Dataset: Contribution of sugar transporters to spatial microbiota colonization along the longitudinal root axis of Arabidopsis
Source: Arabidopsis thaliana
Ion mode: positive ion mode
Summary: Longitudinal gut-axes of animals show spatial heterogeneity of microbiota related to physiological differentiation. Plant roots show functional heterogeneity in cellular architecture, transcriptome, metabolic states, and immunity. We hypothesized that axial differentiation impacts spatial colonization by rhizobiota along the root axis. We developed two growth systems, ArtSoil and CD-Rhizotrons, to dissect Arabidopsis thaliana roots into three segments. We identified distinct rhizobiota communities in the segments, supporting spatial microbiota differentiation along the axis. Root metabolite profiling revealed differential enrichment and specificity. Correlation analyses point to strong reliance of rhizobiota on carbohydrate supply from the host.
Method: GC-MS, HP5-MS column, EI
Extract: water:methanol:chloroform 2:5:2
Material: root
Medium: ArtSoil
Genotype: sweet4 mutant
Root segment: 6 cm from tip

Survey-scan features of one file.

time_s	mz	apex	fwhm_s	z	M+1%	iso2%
667	109.1	1.0e4	2	-	-	-
667	72.1	8.0e3	2	-	-	-
667	113.1	6.9e3	2	1	16	-
667	173.1	6.3e3	2	-	-	-
667	95.1	5.0e3	2	-	-	-
667	87.0	4.3e3	2	-	-	-
667	116.0	3.8e3	2	-	-	-
667	115.0	3.5e3	4	-	-	-
667	137.1	3.3e3	2	-	-	-
667	101.0	2.7e3	3	-	-	-
667	82.1	2.6e3	2	-	-	-
667	93.0	2.2e3	2	-	-	-
667	227.1	1.8e3	2	-	-	-
667	138.0	1.4e3	2	-	-	-
667	132.0	8.0e3	2	-	-	-
667	201.1	6.6e3	2	1	17	9
667	121.1	5.9e3	2	1	12	19
667	214.1	5.8e3	2	-	-	-
667	185.1	3.4e3	2	-	-	-
667	61.0	3.3e3	2	-	-	-
667	67.0	3.2e3	2	-	-	-
667	172.0	3.0e3	2	-	-	-
667	171.0	2.7e3	2	-	-	-
667	81.1	2.4e3	2	-	-	-
667	105.0	2.1e3	2	-	-	-
667	228.1	2.0e3	2	-	-	-
667	110.0	2.0e3	3	-	-	-
667	91.0	1.9e3	3	-	-	-
667	89.0	1.8e3	3	-	-	-
667	208.0	2.3e3	2	-	-	-
668	191.0	3.9e3	2	-	-	-
669	289.1	2.2e3	2	-	-	-
669	86.0	2.1e3	2	-	-	-
669	175.0	4.7e3	2	-	-	-
669	142.1	6.1e3	2	-	-	-
669	146.0	3.1e3	4	-	-	-
669	102.0	2.4e3	2	-	-	-
669	176.0	1.8e3	2	-	-	-
669	267.0	2.6e3	2	-	-	-
669	349.1	3.0e3	2	1	23	8
670	369.1	2.6e3	2	1	40	-
670	217.1	4.5e3	2	-	-	-
670	205.0	2.5e3	2	-	-	-
670	204.0	1.6e3	2	-	-	-
671	221.0	2.4e3	3	-	-	-
672	114.1	2.4e3	2	-	-	-
672	306.1	3.6e3	1	-	-	-
674	128.1	1.0e4	2	-	-	-
674	61.0	3.4e3	2	-	-	-
674	250.1	1.4e3	2	-	-	-
674	348.1	4.2e3	1	-	-	-
674	293.1	2.4e3	2	1	34	-
674	219.1	8.1e3	2	-	-	-
674	207.9	1.6e3	2	-	-	-
674	101.0	3.7e3	3	-	-	-
674	163.0	2.6e3	2	-	-	-
674	349.1	2.1e3	2	-	-	-
674	221.0	1.6e3	3	-	-	-
674	160.0	1.5e3	3	-	-	-
675	292.1	2.9e3	2	-	-	-
675	102.0	2.0e3	5	-	-	-
675	172.0	1.9e3	2	-	-	-
675	118.0	1.5e3	4	-	-	-
675	202.1	1.3e4	2	1	22	28
675	188.1	1.3e4	2	-	-	-
675	306.1	4.9e3	2	-	-	-
675	216.0	4.7e3	2	-	-	-
675	70.0	3.4e3	3	-	-	-
675	334.1	3.0e3	2	-	-	-
675	220.1	2.9e3	2	-	-	-
675	190.1	2.2e3	2	-	-	-
675	245.0	1.9e3	2	-	-	-
675	244.0	1.8e3	2	-	-	-
675	307.1	1.7e3	1	-	-	-
675	117.0	8.1e3	3	-	-	-
675	189.1	3.5e3	2	-	-	-
675	132.0	3.1e3	4	-	-	-
675	142.0	2.6e3	3	-	-	-
675	74.1	1.2e4	3	-	-	-
675	119.0	1.7e3	4	-	-	-
676	72.1	5.2e3	3	-	-	-
676	133.0	8.0e3	4	-	-	-
676	141.0	2.1e3	2	-	-	-
676	93.7	1.8e3	2	-	-	-
676	112.0	2.3e3	2	-	-	-
676	185.0	1.4e3	3	-	-	-
676	121.5	6.1e3	2	-	-	-
676	140.0	5.4e3	2	-	-	-
676	214.0	3.2e3	2	-	-	-
676	154.0	3.1e3	2	-	-	-
676	134.9	1.8e3	5	-	-	-
676	228.1	2.2e3	2	-	-	-
676	273.0	1.9e3	2	-	-	-
677	170.0	1.7e3	3	-	-	-
677	237.0	2.7e3	2	-	-	-
677	283.1	2.1e3	2	1	33	13
677	248.0	1.5e3	2	-	-	-
677	186.0	5.0e3	2	-	-	-
677	276.1	4.7e3	2	1	30	13
677	297.1	1.9e3	2	-	-	-
677	224.0	1.7e3	1	-	-	-
677	198.0	1.5e3	2	-	-	-
677	201.0	1.4e3	1	-	-	-
679	204.0	1.4e3	2	-	-	-
679	232.1	4.2e3	2	-	-	-
679	68.0	1.9e3	2	-	-	-
680	100.0	1.0e4	2	-	-	-
680	172.1	8.8e3	2	-	-	-
680	130.0	8.7e3	2	-	-	-
680	146.1	5.8e3	1	-	-	-
680	145.0	2.7e3	2	-	-	-
680	87.0	2.6e3	3	-	-	-
680	102.0	2.1e3	2	-	-	-
680	248.0	1.7e3	2	-	-	-
680	216.1	1.3e4	2	1	26	14
680	246.1	1.3e4	2	-	-	-
680	143.0	1.1e4	2	-	-	-
680	142.1	8.7e3	2	-	-	-
680	133.0	8.5e3	2	-	-	-
680	144.2	5.0e3	2	-	-	-
680	247.1	4.1e3	2	-	-	-
680	214.1	3.9e3	2	1	26	-
680	114.0	2.8e3	2	-	-	-
680	112.0	2.0e3	2	-	-	-
680	219.0	1.7e3	2	-	-	-
680	221.0	1.6e3	2	-	-	-
680	85.1	4.1e3	5	-	-	-
680	71.1	4.8e3	3	-	-	-
682	299.0	1.7e3	2	1	32	18
683	144.1	4.3e3	2	-	-	-
683	111.1	1.3e4	2	1	12	29
683	115.1	1.2e4	2	-	-	-
683	139.1	1.0e4	2	1	18	23
683	215.1	4.8e3	2	-	-	-
683	96.1	4.1e3	2	-	-	-
683	185.0	2.1e3	2	-	-	-
683	82.0	1.7e3	2	-	-	-
683	257.1	1.5e3	2	-	-	-
683	143.0	1.0e4	2	-	-	-
683	109.1	8.0e3	2	-	-	-
683	132.0	7.8e3	2	-	-	-
683	216.1	7.7e3	2	-	-	-
683	95.0	4.2e3	2	-	-	-
683	129.1	3.5e3	2	-	-	-
683	201.1	3.5e3	2	-	-	-
683	87.0	3.3e3	2	-	-	-
683	116.0	3.0e3	2	-	-	-
683	145.0	2.1e3	2	-	-	-
683	228.1	1.8e3	2	-	-	-
683	121.0	1.7e3	2	-	-	-
684	217.1	5.9e3	2	1	22	-
684	172.0	1.5e3	2	-	-	-
684	204.0	1.4e3	2	-	-	-
684	314.1	1.1e4	2	1	31	18
684	171.0	4.2e3	2	-	-	-
684	199.0	3.0e3	2	-	-	-
684	206.0	1.4e3	2	-	-	-
686	66.0	1.0e4	227	-	-	-
687	107.0	3.6e3	28	-	-	-
687	143.0	1.6e3	3	-	-	-
687	163.0	1.4e3	3	-	-	-
687	248.1	1.5e3	2	-	-	-
687	219.0	1.5e3	2	-	-	-
687	191.0	4.6e3	2	-	-	-
687	175.1	4.3e3	2	-	-	-
687	233.1	2.2e3	2	1	23	-
687	81.0	2.0e3	3	-	-	-
687	124.1	1.8e3	2	-	-	-
687	161.0	1.4e3	3	-	-	-
688	207.0	7.7e3	3	1	20	-
688	134.0	7.4e3	59	-	-	-
688	247.1	4.7e3	2	-	-	-
688	128.0	3.4e3	3	-	-	-
688	221.1	3.3e3	2	-	-	-
688	151.0	3.0e3	2	1	20	-
688	135.0	2.4e3	4	-	-	-
688	179.0	2.3e3	2	-	-	-
688	235.1	2.2e3	2	1	22	-
688	189.0	1.9e3	2	-	-	-
688	123.9	1.7e3	2	-	-	-
688	91.0	3.3e3	3	-	-	-
688	205.0	3.3e3	2	-	-	-
688	129.0	2.9e3	3	-	-	-
688	177.0	1.7e3	2	-	-	-
688	145.0	1.5e3	3	-	-	-
688	243.1	2.3e3	2	-	-	-
688	121.0	1.5e3	2	-	-	-
688	222.0	1.5e3	2	-	-	-
688	146.1	5.2e3	1	-	-	-
689	120.0	7.4e3	2	-	-	-
689	66.9	1.9e3	7	-	-	-
689	271.0	1.7e3	2	-	-	-
689	245.0	1.5e3	1	-	-	-
691	240.0	4.5e3	2	-	-	-
691	241.0	2.0e3	2	-	-	-
691	211.0	1.5e3	2	1	23	-
691	342.1	8.5e3	1	1	34	17
691	327.0	1.7e3	1	1	32	24
692	220.0	2.4e3	2	-	-	-
692	292.1	3.7e3	2	1	33	15
692	205.0	2.2e3	2	-	-	-
692	160.0	1.6e3	2	-	-	-
693	317.1	1.9e3	2	1	28	-
693	83.0	4.1e3	3	-	-	-
693	231.1	2.4e3	2	-	-	-
693	191.0	4.0e3	2	1	19	-
694	232.0	3.4e3	2	1	27	16
694	242.1	1.8e3	2	-	-	-
694	186.0	1.4e3	2	-	-	-
694	217.0	3.2e3	1	-	-	-
696	220.1	9.5e3	2	-	-	-
696	218.1	9.0e3	2	-	-	-
696	100.0	2.3e3	3	-	-	-
696	243.1	3.7e3	1	-	-	-
697	85.1	1.6e3	1	-	-	-
697	207.0	7.1e3	2	1	21	17
697	341.0	3.9e3	2	1	34	26
697	281.0	2.5e3	2	1	28	29
697	296.1	1.8e3	2	-	-	-
698	295.1	4.8e3	2	-	-	-
698	355.0	3.1e3	2	-	-	-
698	356.0	1.4e3	2	-	-	-
698	267.0	1.9e3	2	-	-	-
698	219.1	2.9e3	2	-	-	-
699	215.1	1.8e3	2	-	-	-
700	83.1	3.4e3	2	-	-	-
700	159.0	2.2e3	2	-	-	-
700	143.0	1.7e3	5	-	-	-
701	362.2	2.5e3	1	-	-	-
701	221.0	1.8e3	3	-	-	-
701	245.0	1.4e3	3	-	-	-
701	293.1	3.0e3	2	-	-	-
701	232.0	2.1e3	1	1	27	-
701	305.0	1.4e3	2	1	34	-
702	292.1	9.0e3	2	-	-	-
702	205.1	5.3e3	2	1	20	-
702	220.1	4.7e3	2	-	-	-
702	102.0	2.0e3	3	-	-	-
702	204.0	3.5e3	2	-	-	-
704	383.2	4.3e3	2	1	26	13
704	83.0	2.6e3	2	-	-	-
704	201.1	2.0e3	2	-	-	-
705	157.0	1.5e3	3	-	-	-
705	129.0	5.2e3	2	-	-	-
705	247.1	3.5e3	2	1	27	17
705	100.0	2.0e3	5	-	-	-
705	203.0	1.6e3	2	-	-	-
705	198.0	2.6e3	2	-	-	-
705	156.0	2.1e3	3	-	-	-
705	155.0	1.6e3	2	-	-	-
705	257.0	1.5e3	2	-	-	-
706	185.0	1.5e3	4	-	-	-
707	221.0	1.6e3	3	-	-	-
707	110.0	5.6e3	2	-	-	-
707	70.1	5.4e3	3	-	-	-
707	245.1	1.4e3	4	-	-	-
707	130.0	9.1e3	3	-	-	-
707	184.0	5.2e3	4	-	-	-
707	224.0	3.7e3	2	-	-	-
708	116.0	2.3e3	3	-	-	-
708	92.0	1.5e3	2	-	-	-
708	118.0	2.5e3	2	-	-	-
708	89.0	1.6e3	8	-	-	-
708	250.1	8.8e3	2	1	24	-
708	84.0	8.3e3	2	-	-	-
708	132.1	6.6e3	3	-	-	-
708	105.1	6.5e3	2	-	-	-
708	104.0	3.9e3	2	-	-	-
708	102.0	3.4e3	3	-	-	-
708	144.0	2.1e3	2	-	-	-
708	91.0	8.6e3	2	-	-	-
708	146.1	7.3e3	1	-	-	-
708	159.0	2.3e3	2	-	-	-
708	114.0	2.0e3	2	-	-	-
708	145.0	1.6e3	2	-	-	-
708	65.0	1.6e3	3	-	-	-
709	83.0	2.1e3	3	-	-	-
709	153.0	2.5e3	2	-	-	-
709	227.0	1.5e3	2	-	-	-
709	243.1	1.5e3	2	-	-	-
709	187.0	1.5e3	2	-	-	-
711	66.9	2.0e3	25	-	-	-
713	99.1	1.7e3	3	-	-	-
713	71.1	5.6e3	3	-	-	-
713	85.1	4.6e3	3	-	-	-
715	186.0	1.9e3	2	-	-	-
716	116.0	1.2e4	2	-	-	-
716	130.0	1.1e4	2	-	-	-
716	128.0	2.8e3	3	-	-	-
716	141.0	2.7e3	2	-	-	-
716	144.0	1.8e3	2	-	-	-
716	114.0	1.7e3	2	-	-	-
716	202.0	1.5e3	2	-	-	-
716	117.0	1.1e4	2	-	-	-
716	100.0	4.1e3	2	-	-	-
716	118.0	3.8e3	2	-	-	-
716	244.0	2.8e3	2	-	-	-
716	261.1	2.7e3	2	1	22	-
716	143.0	2.7e3	3	-	-	-
716	171.0	1.5e3	2	-	-	-
716	221.0	1.5e3	3	-	-	-
716	243.0	1.4e3	6	-	-	-
716	233.0	1.6e3	2	-	-	-
716	306.1	1.1e4	2	1	34	17
716	205.1	9.7e3	2	1	19	-
716	234.1	5.8e3	2	1	22	-
716	231.0	2.6e3	2	-	-	-
716	191.0	2.8e3	3	-	-	-
717	218.0	3.4e3	3	-	-	-
717	217.1	7.4e3	2	-	-	-
717	373.1	1.8e3	2	1	41	23
718	299.0	1.7e3	2	-	-	-
718	155.0	2.0e3	3	-	-	-
719	363.1	1.7e3	2	-	-	-
719	211.0	6.0e3	4	1	20	13
719	227.0	1.9e3	3	-	-	-
720	283.0	2.3e3	4	-	-	-
722	156.0	4.1e3	2	-	-	-
722	157.0	2.1e3	3	-	-	-
722	254.0	1.5e3	1	-	-	-
723	327.1	3.0e3	1	1	28	-
723	66.9	1.9e3	10	-	-	-
724	244.0	1.5e3	3	-	-	-
724	295.1	3.4e3	2	1	31	15
724	310.2	2.7e3	2	1	33	-
725	217.1	6.7e3	2	1	25	26
726	292.1	2.5e3	2	-	-	-
728	216.1	1.9e3	2	-	-	-
728	159.0	1.9e3	3	-	-	-
728	189.0	1.5e3	2	-	-	-
728	188.0	1.9e3	2	-	-	-
728	144.0	1.7e3	1	-	-	-
728	170.0	1.7e3	2	-	-	-
728	142.1	8.5e3	2	-	-	-
728	70.0	3.9e3	2	-	-	-
728	102.0	2.6e3	2	-	-	-
728	143.0	2.3e3	2	-	-	-
730	83.0	1.4e3	4	-	-	-
731	129.0	9.3e3	2	-	-	-
731	100.0	8.2e3	2	-	-	-
731	258.1	5.6e3	2	1	27	16
731	203.0	1.9e3	2	-	-	-
731	202.0	1.8e3	2	-	-	-
731	172.0	1.4e3	2	-	-	-
731	84.0	1.2e4	2	-	-	-
731	218.1	9.1e3	2	-	-	-
731	363.1	6.7e3	2	1	33	16
731	204.1	5.6e3	2	-	-	-
731	140.0	3.7e3	2	-	-	-
731	219.1	3.2e3	2	-	-	-
731	174.0	3.2e3	2	-	-	-
731	221.0	3.0e3	2	-	-	-
731	113.0	2.8e3	2	-	-	-
731	101.0	2.7e3	4	-	-	-
731	320.1	2.6e3	2	1	33	23
731	274.1	2.4e3	2	-	-	-
731	114.0	2.4e3	2	-	-	-
731	205.0	2.1e3	2	-	-	-
731	155.0	1.9e3	2	-	-	-
731	216.0	1.5e3	2	-	-	-
731	214.0	1.4e3	2	-	-	-
731	217.1	4.8e3	2	-	-	-
732	66.9	2.0e3	10	-	-	-
733	98.0	2.6e3	2	-	-	-
733	282.1	1.4e3	2	-	-	-
733	267.1	5.1e3	2	-	-	-
733	193.0	2.7e3	2	-	-	-
733	188.1	2.4e3	2	-	-	-
733	268.1	1.6e3	1	-	-	-
734	262.1	7.0e3	2	1	28	14
734	223.0	4.2e3	2	-	-	-
735	217.1	3.5e3	2	-	-	-
736	96.0	1.7e3	3	-	-	-
736	266.1	3.0e3	2	-	-	-
737	100.0	5.2e3	2	-	-	-
737	91.0	2.5e3	3	-	-	-
737	267.0	1.8e3	2	-	-	-
740	114.0	1.9e3	2	-	-	-
740	188.0	1.1e4	2	1	22	15
740	216.1	4.1e3	2	-	-	-
740	172.0	1.8e3	2	-	-	-
740	217.1	4.2e3	3	-	-	-
740	231.1	3.3e3	2	1	23	13
740	303.1	2.9e3	2	1	22	-
740	218.0	2.7e3	2	-	-	-
740	143.0	1.6e3	2	-	-	-
740	141.0	1.5e3	2	-	-	-
741	204.1	6.3e3	2	-	-	-
741	175.1	3.2e3	3	-	-	-
741	333.1	2.9e3	1	1	30	16
741	191.0	2.6e3	3	-	-	-
741	205.0	1.8e3	2	-	-	-
741	174.1	1.1e4	2	-	-	-
741	197.0	2.1e3	2	-	-	-
741	176.0	1.6e3	2	-	-	-
741	89.0	2.0e3	4	-	-	-
741	286.1	1.4e3	2	-	-	-
742	285.0	1.9e3	2	-	-	-
742	397.2	6.7e3	2	1	31	13
742	377.1	5.2e3	2	1	24	-
